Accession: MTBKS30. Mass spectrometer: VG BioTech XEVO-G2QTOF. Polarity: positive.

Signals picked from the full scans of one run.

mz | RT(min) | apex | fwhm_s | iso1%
365.148 | 4.90 | 5.3e2 | 2 | -
423.285 | 4.91 | 1.3e3 | 1 | -
593.302 | 4.91 | 7.9e2 | 2 | -
593.294 | 4.91 | 8.2e2 | 1 | -
567.226 | 4.91 | 1.0e3 | 2 | -
177.054 | 4.91 | 7.8e2 | 1 | -
565.212 | 4.91 | 9.8e2 | 3 | -
585.236 | 4.92 | 9.0e2 | 3 | -
425.161 | 4.92 | 7.5e2 | 1 | 26
487.266 | 4.92 | 7.3e2 | 2 | 36
287.055 | 4.92 | 7.4e2 | 1 | -
590.279 | 4.92 | 1.2e3 | 2 | -
205.069 | 4.92 | 6.4e2 | 1 | -
565.227 | 4.92 | 6.1e2 | 1 | -
603.356 | 4.92 | 5.1e2 | 2 | 49
442.305 | 4.92 | 7.2e2 | 1 | -
187.097 | 4.92 | 4.8e2 | 2 | -
345.243 | 4.92 | 1.3e3 | 3 | -
549.226 | 4.92 | 8.2e2 | 0 | -
592.281 | 4.92 | 7.2e2 | 1 | -
406.276 | 4.92 | 4.8e2 | 1 | -
547.202 | 4.93 | 1.2e3 | 3 | 30
1194.556 | 4.93 | 7.5e2 | 2 | -
426.311 | 4.93 | 4.6e2 | 3 | -
459.322 | 4.93 | 5.7e2 | 1 | -
251.177 | 4.93 | 4.6e2 | 2 | -
467.248 | 4.93 | 4.6e2 | 1 | -
608.284 | 4.93 | 8.7e2 | 1 | -
989.481 | 4.93 | 6.0e2 | 2 | 45
583.220 | 4.93 | 5.9e2 | 2 | -
391.120 | 4.93 | 5.5e2 | 1 | -
1193.553 | 4.93 | 1.2e3 | 1 | -
407.292 | 4.94 | 1.0e3 | 4 | -
567.220 | 4.94 | 8.6e2 | 2 | -
443.312 | 4.94 | 8.4e2 | 3 | -
781.365 | 4.94 | 5.6e2 | 3 | -
636.296 | 4.94 | 4.6e2 | 0 | -
989.500 | 4.94 | 4.8e2 | 0 | -
345.232 | 4.94 | 4.5e2 | 1 | -
810.358 | 4.94 | 5.7e2 | 0 | -
467.246 | 4.94 | 4.9e2 | 0 | -
1193.536 | 4.95 | 5.4e2 | 1 | -
592.298 | 4.95 | 9.1e2 | 0 | -
407.300 | 4.95 | 8.5e2 | 1 | -
1031.503 | 4.95 | 5.2e2 | 2 | -
585.225 | 4.95 | 5.1e2 | 1 | -
329.247 | 4.95 | 9.7e2 | 3 | -
636.307 | 4.95 | 7.8e2 | 1 | -
267.176 | 4.95 | 7.5e2 | 1 | -
567.214 | 4.95 | 6.1e2 | 0 | -
311.238 | 4.95 | 5.1e2 | 2 | -
267.172 | 4.96 | 9.2e2 | 1 | -
177.052 | 4.96 | 4.8e2 | 1 | -
585.235 | 4.96 | 4.6e2 | 1 | -
443.306 | 4.96 | 6.2e2 | 1 | -
309.216 | 4.96 | 6.6e2 | 1 | -
608.290 | 4.96 | 4.8e2 | 1 | -
636.294 | 4.96 | 9.7e2 | 2 | -
439.200 | 4.96 | 8.8e2 | 1 | -
366.150 | 4.96 | 5.4e2 | 0 | -
425.276 | 4.97 | 1.2e3 | 2 | -
407.282 | 4.97 | 4.7e2 | 1 | -
636.313 | 4.97 | 8.7e2 | 2 | -
426.272 | 4.97 | 4.6e2 | 2 | -
453.261 | 4.97 | 1.1e3 | 3 | 21
825.405 | 4.97 | 7.0e2 | 1 | -
794.359 | 4.97 | 4.7e2 | 1 | 66
533.223 | 4.97 | 5.4e2 | 2 | -
811.336 | 4.98 | 1.0e3 | 1 | -
826.427 | 4.98 | 8.8e2 | 2 | -
406.278 | 4.98 | 5.9e2 | 1 | -
328.234 | 4.98 | 1.0e3 | 3 | -
576.296 | 4.98 | 1.0e3 | 2 | -
251.180 | 4.98 | 6.1e2 | 4 | -
592.288 | 4.98 | 5.0e2 | 2 | -
239.179 | 4.98 | 4.7e2 | 1 | -
420.187 | 4.98 | 9.6e2 | 1 | -
794.348 | 4.98 | 7.3e2 | 1 | 39
826.443 | 4.98 | 6.1e2 | 1 | -
455.285 | 4.98 | 5.9e2 | 1 | -
839.333 | 4.98 | 5.0e2 | 1 | -
425.267 | 4.98 | 1.2e3 | 2 | -
424.297 | 4.98 | 1.1e3 | 1 | -
792.337 | 4.98 | 4.7e2 | 2 | -
1466.715 | 4.98 | 8.7e2 | 2 | 52
367.127 | 4.98 | 7.6e2 | 2 | -
169.049 | 4.98 | 4.8e2 | 2 | -
627.289 | 4.98 | 4.7e2 | 2 | -
645.356 | 4.99 | 1.3e3 | 2 | -
576.304 | 4.99 | 1.0e3 | 1 | 32
553.242 | 4.99 | 9.3e2 | 2 | 31
299.236 | 4.99 | 7.1e2 | 3 | -
267.175 | 4.99 | 7.0e2 | 2 | -
808.421 | 4.99 | 5.9e2 | 1 | -
881.391 | 4.99 | 5.5e2 | 1 | -
533.210 | 4.99 | 5.2e2 | 1 | -
826.405 | 4.99 | 5.1e2 | 1 | -
366.145 | 4.99 | 4.7e2 | 2 | -
427.320 | 4.99 | 4.6e2 | 1 | -
167.072 | 4.99 | 4.6e2 | 4 | -
